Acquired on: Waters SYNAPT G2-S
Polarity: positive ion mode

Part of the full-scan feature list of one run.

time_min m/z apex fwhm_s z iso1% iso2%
9.65 857.482 7.5e3 8 - - -
9.65 773.537 7.4e3 12 - - -
9.65 722.509 7.3e3 24 - - -
9.65 750.523 6.8e3 10 1 54 -
9.65 787.554 6.1e3 14 - - -
9.65 999.551 5.9e3 10 1 77 -
9.65 780.569 4.9e3 8 - - -
9.65 792.605 4.2e3 10 - - -
9.65 764.538 4.1e3 23 - - -
9.65 664.625 3.2e3 24 - - -
9.65 661.912 3.1e3 25 - - -
9.65 640.537 2.9e3 53 - - -
9.65 415.273 2.9e3 45 - - -
9.65 836.588 2.6e3 47 - - -
9.65 1170.855 2.4e3 74 - - -
9.68 383.141 1.4e4 12 - - -
9.68 327.078 7.6e3 14 - - -
9.68 721.508 7.0e3 15 - - -
9.68 722.500 5.4e3 10 - - -
9.68 733.552 4.7e3 15 - - -
9.68 706.510 4.2e3 21 - - -
9.68 429.376 2.9e3 27 - - -
9.68 784.490 2.8e3 25 - - -
9.68 437.235 2.5e3 32 - - -
9.68 716.551 2.5e3 14 - - -
9.68 654.411 2.2e3 12 - - -
9.68 1013.680 2.1e3 21 - - -
9.72 567.555 3.5e3 73 - - -
9.72 617.455 3.1e3 15 - - -
9.72 701.533 3.0e3 15 - - -
9.72 908.552 2.4e3 19 - - -
9.72 303.305 2.4e3 28 - - -
9.72 367.334 2.3e3 19 - - -
9.75 559.516 5.2e3 70 - - -
9.75 577.416 4.2e3 191 - - -
9.75 718.510 2.2e3 15 - - -
9.79 731.524 4.3e3 143 - - -
9.79 638.972 3.2e3 58 - - -
9.79 409.182 2.8e3 72 - - -
9.79 1112.673 2.6e3 86 - - -
